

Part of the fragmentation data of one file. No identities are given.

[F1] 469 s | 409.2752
409.2749	999
251.1814	42
81.0186	39
237.1658	30
250.1780	30
236.1623	26
105.0370	21
267.1762	14
363.3069	14

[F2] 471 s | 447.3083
447.3085	999
165.0525	33

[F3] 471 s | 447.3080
447.3082	999

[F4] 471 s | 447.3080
447.3085	999
165.0526	41

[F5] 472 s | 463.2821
463.2813	999
327.2271	114
355.2245	43
90.9768	31

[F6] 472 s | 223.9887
200.9727	999
155.9749	486
177.9567	368
153.9593	239
156.9829	119

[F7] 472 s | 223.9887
200.9727	999
155.9750	444
177.9567	366
153.9594	256
156.9828	118

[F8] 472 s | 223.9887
200.9727	999
155.9749	490
177.9567	394
153.9593	258
156.9829	122

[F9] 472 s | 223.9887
200.9726	999
155.9749	443
177.9566	366
153.9592	261
156.9827	132

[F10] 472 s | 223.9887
200.9727	999
155.9749	470
177.9566	372
153.9593	253
156.9828	118

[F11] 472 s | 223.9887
200.9726	999
155.9749	485
177.9566	374
153.9592	251

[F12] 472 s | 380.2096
339.1833	999
357.1941	310
189.0059	306
203.0215	182
185.0109	170
337.1679	162
380.2092	144
174.9903	136
199.0266	112
131.0005	65
170.9953	65
213.0423	62
241.0736	58
217.0376	53

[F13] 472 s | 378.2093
337.1828	999
355.1934	909
335.1672	240
378.2108	166
333.1513	61
353.1776	43

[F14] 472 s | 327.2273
90.9768	999
283.2635	762
327.2273	526
265.2529	439
226.9518	216
284.2668	145
158.9644	117
266.2562	86
215.9846	67
217.9797	48

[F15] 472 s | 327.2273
327.2273	999
98.9842	17

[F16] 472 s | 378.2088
337.1823	999
355.1928	903
335.1667	234
378.2098	183
333.1511	87
353.1775	44
72.9371	34

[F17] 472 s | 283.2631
90.9767	999
283.2632	914
172.9565	609
265.2527	555
213.9830	356
80.9479	356
140.0683	206
174.9535	168
82.9449	152
226.9515	138
174.9570	134
266.2560	106
215.9837	87
217.9796	85

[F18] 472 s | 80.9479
80.9479	999

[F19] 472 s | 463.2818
463.2820	999

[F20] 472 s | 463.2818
463.2812	999
327.2270	97
355.2242	45
395.2145	25
90.9767	22

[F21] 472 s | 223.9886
200.9726	999
155.9749	514
177.9566	392
153.9592	248
156.9828	124

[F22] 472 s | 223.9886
200.9725	999
155.9748	471
177.9565	370
153.9592	253
156.9827	122
159.9459	83

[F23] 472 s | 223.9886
200.9726	999
155.9749	430
177.9566	366
153.9593	263
156.9827	118

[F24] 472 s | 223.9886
200.9726	999
155.9748	496
177.9565	394
153.9592	257
156.9828	128

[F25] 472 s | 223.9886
200.9726	999
155.9749	513
177.9566	389
153.9592	269
156.9827	126

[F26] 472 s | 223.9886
200.9726	999
155.9749	502
177.9566	414
153.9592	274
156.9828	118

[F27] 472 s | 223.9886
200.9726	999
155.9749	465
177.9566	398
153.9593	267
156.9828	119

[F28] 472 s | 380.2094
339.1830	999
357.1939	325
189.0057	321
203.0214	178
185.0108	173
337.1674	170
380.2086	152
174.9901	150
199.0266	115
170.9953	73
131.0003	72
241.0734	62
213.0422	55
181.0523	51

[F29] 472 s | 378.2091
355.1931	999
337.1825	983
335.1669	245
378.2097	189
333.1512	69
353.1779	41

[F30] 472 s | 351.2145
351.2122	999
195.0993	298
209.1151	251
333.2036	169

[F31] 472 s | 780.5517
351.2507	999
90.9768	924
380.2095	798
352.3395	720
283.2633	703
378.2092	651
780.5518	623
327.2272	460
265.2528	406
373.2327	324
382.2047	296
351.2146	291
352.2542	212
172.9566	193

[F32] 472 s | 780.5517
780.5521	999
721.4782	188
146.9818	127
597.4853	91
575.5026	19
121.1012	9
135.1168	8
109.1011	6

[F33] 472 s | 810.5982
351.2507	999
90.9768	924
380.2095	798
782.5668	761
810.5983	752
352.3395	720
283.2633	703
378.2092	651
780.5518	623
327.2272	460
265.2528	406
808.5831	395
783.5705	327
373.2327	324

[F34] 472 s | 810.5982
810.5983	999
146.9819	360
751.5241	251
627.5316	209
86.0965	205
95.0856	44
605.5499	41
81.0699	38
57.0701	36
69.0700	34
71.0856	34
83.0855	28
67.0544	28
71.0731	23

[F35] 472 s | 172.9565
149.9405	999
131.9299	397
90.9033	303
172.9566	119
167.9511	84

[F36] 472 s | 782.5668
782.5665	999
146.9818	370
723.4927	266
599.5003	236
86.0965	211
577.5187	50
95.0855	45
81.0699	41
57.0701	37
69.0700	35
71.0856	33
83.0855	30
67.0543	30
71.0730	25

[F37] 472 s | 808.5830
808.5833	999
749.5095	197
146.9818	128
625.5166	93
603.5347	18
121.1012	8
135.1168	8
467.2526	7

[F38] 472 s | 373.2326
373.2338	999
217.0814	614
231.0969	494
327.2272	85
90.9766	42

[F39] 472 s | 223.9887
223.9887	999
172.9567	630
213.9833	366
158.9644	344
215.9843	295
174.9572	286
217.9800	157
176.9531	149
174.9537	144

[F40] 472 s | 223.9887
200.9728	999
155.9750	464
177.9568	371
153.9594	256
156.9829	114
159.9461	82

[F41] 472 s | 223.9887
200.9728	999
155.9750	473
177.9567	383
153.9594	246
156.9828	110

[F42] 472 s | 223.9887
200.9728	999
155.9751	472
177.9568	382
153.9594	277
156.9830	129

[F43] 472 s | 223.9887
200.9727	999
155.9750	475
177.9567	362
153.9593	254
156.9829	123

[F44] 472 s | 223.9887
200.9728	999
155.9750	472
177.9568	381
153.9594	264
156.9829	131

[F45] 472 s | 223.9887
200.9728	999
155.9750	490
177.9567	385
153.9594	272
156.9829	129

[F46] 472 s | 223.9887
200.9725	999
155.9748	504
177.9565	385
153.9592	249
156.9826	117

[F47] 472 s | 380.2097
339.1833	999
189.0059	313
357.1942	307
203.0216	175
337.1676	171
185.0110	160
174.9903	150
380.2094	148
199.0267	107
170.9953	70
131.0004	64
213.0424	56
241.0736	54
181.0523	46

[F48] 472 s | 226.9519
90.9768	999
223.9887	334
226.9518	219
158.9644	115
215.9843	99
217.9800	53

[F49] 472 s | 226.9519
90.9768	999
158.9644	125

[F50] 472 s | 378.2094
337.1829	999
355.1935	962
335.1673	268
378.2103	180
333.1516	75
353.1779	45

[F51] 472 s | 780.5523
780.5530	999
721.4791	181
146.9820	131
597.4861	92
575.5040	19
121.1013	9
135.1169	8
109.1015	6

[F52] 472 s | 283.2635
247.2424	999
265.2529	809
71.0857	761
57.0702	682
83.0857	552
69.0701	525
85.1013	504
97.1014	460
135.1171	427
95.0857	416
81.0700	393
149.1328	391
163.1485	314
121.1014	310

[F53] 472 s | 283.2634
247.2423	999
265.2530	848
71.0857	774
57.0702	746
69.0700	583
83.0857	567
85.1013	552
97.1013	459
95.0856	458
135.1170	456
149.1327	444
81.0700	398
163.1485	364

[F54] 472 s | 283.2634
259.8948	999
241.8841	719
219.2110	543
231.8997	517
237.2215	426

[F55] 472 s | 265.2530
265.2530	999
247.2424	307
95.0857	181
69.0701	177
83.0857	174
81.0701	150
97.1014	149
135.1171	139
121.1014	120
109.1014	120
149.1328	88
67.0544	83
111.1170	81
123.1170	61

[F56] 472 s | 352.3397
283.2635	999
352.3398	998
265.2530	596
327.2274	557
226.9518	258
172.9567	248
284.2669	192
213.9833	144
337.2353	140
158.9644	136
328.2306	121
215.9843	116
174.9572	112
266.2564	110

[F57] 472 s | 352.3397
329.3238	999
352.3385	728
93.0368	318
91.0575	231
75.0262	221
73.0469	151
77.0418	139
59.0315	131
105.0732	100
61.0107	75

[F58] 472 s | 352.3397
329.3236	999
352.3396	757
93.0368	377
91.0575	258
75.0262	246
329.1779	194
77.0418	185
73.0469	154
59.0308	146
347.1885	112
105.0731	103
61.0100	90

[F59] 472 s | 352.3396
329.3238	999
352.3389	732
93.0368	339
91.0575	247
75.0262	235
73.0470	162
77.0419	150
59.0315	132
105.0732	114
61.0107	73

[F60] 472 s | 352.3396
329.3234	999
352.3394	726
93.0367	423
91.0574	301
75.0262	279
77.0418	205
73.0469	180
59.0314	177
329.1781	122
105.0731	122
61.0106	93

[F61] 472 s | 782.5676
782.5677	999
146.9819	360
723.4936	265
599.5009	213
86.0965	205
577.5192	45
95.0856	44
81.0700	43
57.0702	36
69.0700	33
83.0856	30
71.0856	30
67.0544	26
71.0731	22

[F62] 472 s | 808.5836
351.2509	999
782.5676	862
90.9768	833
380.2098	726
283.2635	708
352.3398	707
378.2095	605
808.5836	491
265.2530	422
327.2274	394
780.5526	377
783.5711	374
373.2329	327
351.2148	295

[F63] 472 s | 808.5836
808.5837	999
146.9820	376
749.5098	267
625.5172	256
86.0965	215
69.0700	55
603.5347	49
95.0856	48
81.0700	45
83.0856	41
67.0544	35
97.1013	26
71.0731	25
121.1013	23

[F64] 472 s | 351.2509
351.2513	999
195.0995	58
209.1151	46
333.2036	33

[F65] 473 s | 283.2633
247.2421	999
57.0702	786
265.2527	785
71.0856	776
69.0700	574
83.0856	568
85.1012	494
97.1013	462
95.0856	449
149.1327	425
81.0700	413
135.1169	396
121.1013	321
163.1483	320

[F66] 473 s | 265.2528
265.2528	999
247.2422	312
95.0856	170
69.0700	169
83.0856	166
81.0700	150
97.1013	146
135.1170	126
109.1013	112
121.1013	110
149.1327	87
67.0544	79
111.1169	71
57.0702	58

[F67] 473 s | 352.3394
329.3236	999
352.3394	785
93.0368	376
91.0575	281
75.0262	277
77.0418	191
59.0314	179
73.0469	179
105.0732	130
61.0107	108

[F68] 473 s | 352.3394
329.3235	999
352.3396	729
93.0368	390
91.0574	290
75.0261	265
77.0418	194
73.0469	181
59.0314	171
105.0731	136

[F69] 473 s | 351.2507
351.2506	999
195.0993	66
209.1150	54
333.2035	32

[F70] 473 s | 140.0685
140.0685	999
116.9721	948
74.0965	672
57.9351	165

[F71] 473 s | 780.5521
780.5529	999
721.4789	185
146.9820	133
597.4860	91
575.5040	19
135.1169	9
121.1012	9
109.1014	7

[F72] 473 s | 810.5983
810.5981	999
146.9820	435
751.5243	265
86.0965	244
627.5316	224
95.0856	53
81.0700	47
57.0702	46
605.5500	45
69.0700	42
71.0856	38
83.0856	34
67.0544	32
71.0731	28

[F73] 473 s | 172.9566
149.9406	999
131.9300	525
131.0857	362
90.9033	243
172.9566	122

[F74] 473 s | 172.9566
149.9407	999
131.9301	420
90.9034	307
172.9567	130
167.9513	82

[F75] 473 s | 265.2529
265.2529	999
247.2423	301
95.0857	166
69.0700	165
83.0856	161
81.0700	145
97.1013	142
135.1171	117
109.1013	113
121.1013	113
149.1327	83
67.0544	74
111.1170	72
57.0702	56

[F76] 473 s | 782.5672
782.5676	999
146.9819	380
723.4931	271
599.5007	224
86.0965	216
95.0856	47
81.0700	45
577.5190	44
57.0702	38
69.0700	34
83.0856	33
71.0856	33
67.0544	27
71.0731	22

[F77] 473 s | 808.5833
808.5839	999
749.5101	185
146.9819	121
625.5173	87
603.5351	16
121.1014	8
135.1169	7
467.2531	7

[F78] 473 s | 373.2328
373.2341	999
217.0815	613
231.0971	543
327.2272	87
90.9768	46

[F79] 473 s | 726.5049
726.5048	999

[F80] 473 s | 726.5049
726.5056	999
146.9820	354
667.4315	243
543.4390	202
86.0965	193
521.4567	50
95.0856	47
81.0700	41
57.0702	41
69.0700	37
71.0856	32
83.0856	26
67.0544	25
109.1013	22

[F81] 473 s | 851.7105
851.7111	999
597.4855	52
69.0700	28
81.0700	27
95.0857	24
83.0856	20
67.0544	20
569.4543	18
575.5035	17
121.1014	16
97.1013	14
135.1170	12
93.0700	11
109.1013	11

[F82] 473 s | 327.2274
327.2274	999

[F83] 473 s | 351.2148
90.9768	999
283.2635	849
265.2530	506
327.2274	473
351.2148	354
226.9518	219
284.2669	163
328.2306	103
266.2564	94

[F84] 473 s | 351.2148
351.2135	999
195.0995	393
209.1151	316
333.2038	193
277.1407	55

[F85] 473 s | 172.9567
149.9408	999
131.9301	528
90.9034	262
172.9568	126

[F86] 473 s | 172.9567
149.9407	999
131.9301	478
90.9034	251

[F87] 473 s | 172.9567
149.9407	999
131.9301	503
90.9034	243
172.9567	121

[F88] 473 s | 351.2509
351.2509	999
90.9768	833
283.2635	708
265.2530	422
327.2274	394
226.9518	182
172.9567	176
284.2669	136
80.9480	128
337.2353	99
158.9644	96
328.2306	86
215.9843	82
174.9572	80

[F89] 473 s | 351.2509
351.2510	999
195.0995	61
209.1152	52
333.2037	32

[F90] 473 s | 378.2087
351.2504	999
378.2087	946
90.9767	732
352.3391	707
283.2631	665
172.9564	535
265.2526	393
327.2268	327
373.2323	289
351.2141	275
80.9479	265
352.2538	211
353.3423	173
140.0682	158

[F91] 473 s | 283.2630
259.8945	999
241.8837	686
219.2107	651
231.8995	571
237.2213	548
283.2629	349
236.8786	347
83.0855	300
